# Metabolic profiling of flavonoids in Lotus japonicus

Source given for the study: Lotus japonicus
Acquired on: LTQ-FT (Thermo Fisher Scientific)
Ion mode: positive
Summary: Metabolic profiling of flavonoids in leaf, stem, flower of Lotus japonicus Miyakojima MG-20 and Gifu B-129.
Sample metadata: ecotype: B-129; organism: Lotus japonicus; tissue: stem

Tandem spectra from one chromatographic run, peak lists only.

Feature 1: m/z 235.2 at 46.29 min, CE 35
86.0 100
87.0 8

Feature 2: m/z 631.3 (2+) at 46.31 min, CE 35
299.1 5
379.9 5
380.9 4
386.8 15
388.7 4
395.8 7
461.9 9
467.8 19
468.4 6
468.9 10
476.9 100
477.4 14
549.9 71
557.9 49
596.9 4
615.0 12
777.0 13
790.9 12
791.2 5
952.8 21
953.1 22
953.5 5

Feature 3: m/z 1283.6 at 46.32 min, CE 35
445.1 4
489.2 4
507.0 14
799.3 100
800.3 46
801.2 7
810.4 4
945.4 4
975.2 5
975.5 5
976.3 6
977.3 8
978.3 4
1021.4 24
1022.5 13
1023.4 3
1110.2 3
1121.4 4
1137.2 10
1137.4 13
1138.4 9
1200.8 4

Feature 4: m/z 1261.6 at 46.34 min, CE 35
435.2 16
453.0 16
453.2 20
471.1 8
567.1 7
579.0 9
579.2 8
596.9 31
611.3 10
615.0 47
628.9 7
755.1 37
761.0 9
772.7 25
773.0 25
777.0 12
790.8 54
791.1 54
953.0 87
1098.7 13
1099.0 15
1115.0 100

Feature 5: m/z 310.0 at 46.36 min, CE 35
174.9 10
176.8 10
201.9 11
202.9 6
203.9 24
208.9 8
209.9 6
211.0 5
220.8 5
221.0 4
239.8 7
244.0 36
245.0 24
246.0 75
247.0 22
266.9 9
267.9 74
268.9 10
280.9 13
281.9 100
282.9 12
291.0 5

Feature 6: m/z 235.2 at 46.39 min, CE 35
85.9 100
86.9 5

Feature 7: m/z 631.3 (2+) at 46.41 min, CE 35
387.0 17
467.8 23
468.9 22
476.9 100
477.5 18
549.8 69
550.3 29
557.8 63
558.4 14
585.3 8
586.2 9
587.2 11
598.9 27
599.2 31
600.2 14
612.1 13
613.0 15
613.2 16
776.9 17
777.2 12
791.0 17
953.0 23

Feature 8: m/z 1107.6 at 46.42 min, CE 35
421.1 19
421.4 23
438.7 15
439.1 56
457.1 28
601.0 12
618.9 12
636.7 19
943.4 18
948.6 13
975.0 42
1049.5 16
1051.5 100
1061.2 15
1062.4 16
1077.2 18
1077.8 19
1078.5 25
1078.8 17
1089.4 12
1091.4 30
1091.7 28

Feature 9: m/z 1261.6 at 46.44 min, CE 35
435.0 13
435.2 19
453.0 14
596.7 19
597.0 30
611.2 17
615.1 50
616.1 16
755.1 50
761.1 14
772.9 23
773.2 20
790.6 28
790.9 45
791.1 47
810.8 16
953.0 100
1050.0 14
1099.1 17
1114.9 82
1223.9 13
1239.2 29

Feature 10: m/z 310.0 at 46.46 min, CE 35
176.9 9
202.0 13
203.0 4
203.8 30
204.9 4
208.0 9
209.0 9
210.1 5
211.0 6
221.0 6
244.0 36
244.9 15
245.9 76
246.9 16
266.9 8
267.8 65
268.8 8
279.0 4
281.0 13
281.9 100
283.0 14
291.1 5

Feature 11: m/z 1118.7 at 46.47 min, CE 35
756.1 30
887.3 37
916.6 42
938.8 36
941.1 49
941.4 30
942.1 34
942.9 26
943.4 39
957.6 30
1073.1 43
1073.6 26
1074.1 100
1075.2 30
1075.8 27
1076.2 27
1077.5 74
1078.9 61
1094.2 58
1099.0 33
1100.1 42
1101.1 45

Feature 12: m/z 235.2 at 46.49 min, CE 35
85.9 100
86.9 5

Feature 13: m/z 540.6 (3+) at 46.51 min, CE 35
490.9 7
491.2 18
491.5 17
497.5 4
498.1 4
509.4 8
509.9 11
510.3 5
523.0 6
525.4 6
525.7 4
582.7 5
583.1 3
626.2 3
679.6 5
679.8 3
680.3 6
680.6 3
736.2 100
736.7 63
737.2 45
737.8 5

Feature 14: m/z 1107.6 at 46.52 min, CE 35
403.1 12
421.3 12
439.2 20
457.2 16
619.2 11
811.0 10
949.4 11
949.6 16
975.0 13
975.2 11
995.4 14
1051.4 100
1051.7 98
1061.2 11
1062.6 20
1077.5 17
1077.8 10
1078.5 26
1078.7 19
1079.6 10
1091.5 40
1091.8 27

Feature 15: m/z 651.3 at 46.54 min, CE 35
337.1 4
436.1 12
437.1 7
462.0 8
463.0 4
479.8 8
480.0 7
489.1 4
494.1 84
495.1 20
527.1 6
583.1 5
591.0 6
591.2 6
601.0 8
615.1 18
616.1 4
618.1 5
619.1 100
620.1 34
632.1 4
633.0 11

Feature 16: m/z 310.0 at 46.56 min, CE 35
174.8 5
176.9 11
177.1 6
180.0 7
201.9 11
203.9 25
207.9 6
208.8 5
209.1 10
210.1 7
211.0 7
244.0 27
245.0 24
246.0 67
246.9 16
266.9 7
267.9 56
268.9 10
279.0 7
280.9 15
281.9 100
282.9 13

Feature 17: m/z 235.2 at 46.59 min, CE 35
86.0 100
86.9 7

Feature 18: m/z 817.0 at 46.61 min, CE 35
242.0 5
244.0 6
343.9 7
345.9 12
347.9 9
438.0 36
439.0 7
439.9 100
440.9 16
441.8 43
442.9 6
444.0 3
455.5 5
457.3 5
532.0 6
533.7 10
534.0 12
535.8 6
616.9 3
619.0 6
771.3 4
798.2 4

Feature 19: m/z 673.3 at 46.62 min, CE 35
233.1 3
297.0 5
439.8 2
458.2 3
516.0 2
516.2 3
597.1 3
597.3 2
641.1 100
642.1 33

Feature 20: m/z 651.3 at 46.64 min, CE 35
337.1 3
436.1 16
437.1 6
462.1 8
463.1 3
479.9 8
481.0 3
494.1 58
495.1 14
559.0 4
574.9 2
575.1 3
583.1 4
591.0 5
600.9 5
601.2 5
602.0 4
615.1 5
616.2 2
619.1 100
620.1 40
633.1 4

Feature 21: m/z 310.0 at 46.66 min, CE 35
176.9 10
201.9 10
202.9 7
203.9 22
207.9 6
208.0 7
209.0 9
209.9 6
211.0 6
244.0 26
245.0 21
246.0 69
247.0 18
265.8 4
266.9 8
267.8 57
268.9 9
279.0 7
280.7 9
280.9 8
281.9 100
282.9 11

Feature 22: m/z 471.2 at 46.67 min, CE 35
185.0 7
202.9 18
233.0 3
259.1 40
260.9 3
291.1 12
296.9 4
309.2 100
310.1 22
345.6 5
346.9 5
349.0 3
355.0 3
374.9 3
400.3 3
424.1 5
449.9 3
453.2 6
453.5 10
453.9 6
454.2 7
461.1 4

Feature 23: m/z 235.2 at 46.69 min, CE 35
85.9 100
86.9 5

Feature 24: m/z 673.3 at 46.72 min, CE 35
297.1 3
345.1 2
458.2 2
516.1 3
597.1 3
641.2 100
642.2 34

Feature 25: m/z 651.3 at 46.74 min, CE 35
337.1 5
338.0 2
436.1 14
437.3 4
462.0 7
463.1 5
479.9 8
494.0 64
495.0 16
559.2 3
575.2 4
583.1 4
591.1 3
592.2 2
601.1 8
601.9 3
602.1 3
615.0 9
619.2 100
620.1 38
633.1 4
634.1 2

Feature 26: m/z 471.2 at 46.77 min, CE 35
184.9 9
202.9 15
203.8 2
235.0 4
259.0 42
260.1 5
261.2 2
291.1 10
296.8 2
309.1 100
310.1 21
311.2 2
351.1 2
408.0 3
435.1 4
453.4 4
454.2 4
461.4 3

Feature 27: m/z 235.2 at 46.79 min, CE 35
86.0 100
86.9 6
194.9 2

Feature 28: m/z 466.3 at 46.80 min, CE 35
269.1 20
283.0 2
301.0 3
303.0 2
413.2 53
431.0 100
446.8 2
447.0 2
448.6 30

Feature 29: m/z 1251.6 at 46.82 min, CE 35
423.3 33
437.2 72
455.1 71
473.0 100
581.3 34
582.1 27
582.4 28
613.3 28
618.8 41
631.0 39
648.9 34
810.9 35
973.1 70
1102.8 72
1103.0 79
1103.3 51
1104.1 47
1104.9 43
1105.1 55
1118.7 50
1119.0 71
1223.0 39

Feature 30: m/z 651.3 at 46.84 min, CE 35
337.1 5
436.0 13
436.2 13
437.1 4
437.3 4
462.0 9
462.9 3
463.1 3
480.0 10
481.0 2
494.0 66
495.0 15
559.2 3
583.1 5
591.1 6
601.1 8
602.2 3
615.1 8
619.1 100
620.1 33
632.1 3
633.2 6

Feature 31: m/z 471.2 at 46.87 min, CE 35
184.9 4
203.0 14
235.1 3
259.0 31
259.9 5
260.1 3
291.0 7
291.2 5
309.1 100
310.1 23
311.0 3
349.0 3
351.1 5
381.2 2
392.9 2
408.1 4
419.2 2
426.0 2
434.9 2
440.1 2
453.1 9
462.0 2

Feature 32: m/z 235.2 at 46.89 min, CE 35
85.9 100
86.9 5

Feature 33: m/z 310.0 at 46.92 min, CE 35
176.8 11
187.0 12
201.9 15
203.9 28
208.9 17
211.0 6
244.0 43
245.0 28
246.0 71
247.0 26
251.0 10
251.2 10
266.9 11
267.9 82
268.9 8
279.0 71
280.9 18
281.9 100
282.8 13
283.0 13
296.0 12
296.2 9

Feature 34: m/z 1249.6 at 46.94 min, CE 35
422.9 25
423.3 34
441.1 20
443.0 15
581.2 45
599.3 36
801.7 13
898.9 18
911.1 12
922.3 20
922.5 18
983.2 14
1068.8 13
1068.9 15
1100.0 14
1103.0 91
1180.5 15
1203.1 17
1203.3 18
1207.2 13
1228.5 100
1234.8 16

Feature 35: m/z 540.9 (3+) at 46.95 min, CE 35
310.9 7
311.1 8
313.1 5
458.0 3
481.9 5
491.1 18
491.4 11
491.7 9
497.5 5
498.2 4
509.3 12
509.8 12
525.3 9
525.5 11
525.7 8
526.4 4
582.6 3
680.3 6
736.3 100
736.7 99
737.2 32
737.9 7

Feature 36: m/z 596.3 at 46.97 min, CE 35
230.8 29
231.0 26
248.4 14
248.8 31
383.1 12
388.8 57
406.1 19
406.8 68
416.1 24
421.2 15
424.7 100
433.0 31
434.0 13
460.0 45
499.1 16
549.1 11
561.0 12
565.2 13
577.0 13
577.3 13
578.1 11
578.8 16

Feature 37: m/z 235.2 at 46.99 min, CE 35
85.9 100
87.0 7

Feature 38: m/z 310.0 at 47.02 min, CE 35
176.9 12
187.0 8
201.9 14
202.9 6
204.0 24
208.0 8
209.0 10
209.9 6
210.9 5
244.0 30
245.0 21
246.0 72
247.0 17
247.2 13
251.0 5
266.9 10
267.9 62
269.0 8
279.0 39
281.0 12
281.9 100
282.8 10

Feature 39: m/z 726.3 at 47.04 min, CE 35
282.7 10
283.0 16
285.0 10
300.8 10
301.0 11
329.0 26
346.8 28
347.0 35
364.9 100
382.4 11
382.9 67
504.7 17
505.0 20
527.1 28
543.9 11
544.5 40
544.8 24
548.8 12
549.1 23
630.8 13
706.5 13
707.1 14

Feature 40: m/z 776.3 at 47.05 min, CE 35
299.0 21
317.1 51
406.8 10
424.8 33
546.9 18
564.9 69
582.9 13
610.9 20
722.5 15
722.7 13
722.9 15
723.1 17
731.3 10
739.7 11
740.7 100
742.0 10
756.9 14
757.2 14
757.8 8
758.1 14
758.6 20
759.0 21

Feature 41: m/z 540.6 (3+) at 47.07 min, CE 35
313.1 4
474.5 3
491.3 21
491.8 10
497.7 8
498.3 4
509.6 21
510.0 8
510.3 6
523.2 7
525.3 5
525.5 7
525.9 8
526.5 4
582.6 4
583.1 4
583.4 4
679.8 6
680.3 4
736.3 100
736.8 77
737.7 8

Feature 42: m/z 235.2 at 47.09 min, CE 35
86.0 100
86.9 6

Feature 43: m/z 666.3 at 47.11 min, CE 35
275.1 12
293.1 13
311.0 100
372.9 11
472.7 13
487.0 5
507.8 9
508.0 9
543.1 5
614.9 8
615.1 14
616.0 11
630.2 7
631.0 7
633.1 45
634.1 16
635.1 9
646.9 93
647.1 83
647.8 43
648.2 59
648.7 56

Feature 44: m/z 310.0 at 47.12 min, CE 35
174.9 6
176.9 5
201.9 13
202.9 4
203.9 25
208.1 4
209.0 10
210.0 7
211.0 3
239.9 4
244.0 24
245.0 20
246.0 73
246.9 15
266.8 8
267.9 70
268.8 7
279.1 8
280.9 11
281.9 100
282.9 10
292.9 3

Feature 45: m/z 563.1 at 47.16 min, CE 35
300.0 3
315.0 100
316.0 14
474.1 2
474.4 2
474.7 4
475.2 4

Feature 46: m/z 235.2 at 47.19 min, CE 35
85.9 100
86.9 4

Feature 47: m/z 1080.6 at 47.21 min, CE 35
423.0 13
423.3 24
441.1 22
459.2 20
811.2 13
881.8 18
882.1 12
884.1 17
884.3 18
905.3 14
917.3 13
975.5 16
995.4 15
1033.2 23
1034.8 13
1036.7 19
1037.3 100
1038.0 21
1038.4 34
1044.2 15
1060.4 37
1061.1 33

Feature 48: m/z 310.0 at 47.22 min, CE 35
176.9 10
179.9 5
201.8 15
202.9 5
203.9 20
208.0 8
209.0 9
210.0 6
210.9 4
239.9 4
244.0 32
245.0 22
246.0 60
246.9 16
266.6 4
266.9 13
267.9 56
268.9 7
279.0 5
280.9 13
281.9 100
282.8 11

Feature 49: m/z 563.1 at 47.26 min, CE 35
315.0 100
316.0 15

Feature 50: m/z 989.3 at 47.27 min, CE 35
323.1 47
325.1 41
337.0 73
341.1 34
355.0 61
393.1 34
420.9 37
439.0 100
451.0 33
469.0 69
487.0 53
766.9 38
767.1 47
778.9 42
796.8 34
797.0 35
850.2 32
858.6 38
953.0 40
969.2 52
970.1 40
971.2 34

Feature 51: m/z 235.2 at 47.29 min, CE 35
86.0 100
86.9 5

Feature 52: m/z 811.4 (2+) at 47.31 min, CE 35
665.7 13
666.3 9
679.8 38
680.2 37
680.8 12
722.3 7
722.9 9
736.3 100
736.7 72
737.3 36
737.8 11
787.8 16
788.3 14
792.8 8
793.2 8
801.4 10
801.7 17
1065.4 9
1164.5 18
1165.4 12
1165.6 11
1221.5 8

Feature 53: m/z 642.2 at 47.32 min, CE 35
287.0 100
288.0 15
310.9 13
329.0 13
353.1 34
395.1 28
412.8 50
413.1 50
430.9 29
448.3 20
448.8 76
468.9 14
511.0 21
570.6 18
571.0 19
588.7 15
589.0 23
600.8 12
606.7 22
622.9 16
624.2 14
624.7 50

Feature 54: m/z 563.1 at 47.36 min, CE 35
315.0 100
316.0 12

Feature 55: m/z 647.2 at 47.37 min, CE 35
471.0 100
472.1 22

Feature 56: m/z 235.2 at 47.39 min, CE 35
85.9 100
86.9 5
194.9 2

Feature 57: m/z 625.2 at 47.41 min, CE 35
311.0 31
323.0 20
329.0 27
352.9 51
377.0 27
394.6 18
394.9 41
413.0 92
430.9 71
437.8 15
439.8 15
448.9 100
468.9 32
511.0 40
534.9 22
553.0 42
570.9 62
581.3 17
589.0 40
606.7 38
607.1 35
609.1 20

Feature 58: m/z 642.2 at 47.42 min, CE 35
287.0 100
288.1 7
310.9 7
311.1 10
328.9 7
352.9 12
353.1 12
395.0 14
412.9 41
430.9 37
448.8 47
449.0 44
449.9 10
468.8 10
469.1 7
511.0 14
552.8 12
553.0 17
570.5 10
571.0 14
588.9 14
624.7 26

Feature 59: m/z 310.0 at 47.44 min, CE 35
174.9 6
176.9 6
179.9 5
201.9 17
202.9 4
203.9 19
208.0 8
209.0 8
210.0 7
211.0 5
218.0 4
243.9 30
244.9 19
245.9 56
246.9 12
266.8 8
267.8 54
268.8 8
279.0 5
280.9 13
281.9 100
283.0 12

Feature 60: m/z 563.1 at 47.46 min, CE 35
315.0 100
316.0 18
474.1 2
474.5 3
475.7 2

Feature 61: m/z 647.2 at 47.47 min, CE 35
471.1 100
472.1 23

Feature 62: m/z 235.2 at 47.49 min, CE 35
86.0 100
87.0 5

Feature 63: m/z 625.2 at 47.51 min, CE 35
311.1 28
329.0 40
352.9 43
353.1 42
377.0 30
395.0 56
412.8 90
413.0 87
413.2 73
431.0 69
448.9 100
468.9 39
510.7 37
511.0 37
553.0 59
570.9 76
579.0 30
581.0 29
589.0 34
607.0 70
607.8 26
609.1 37
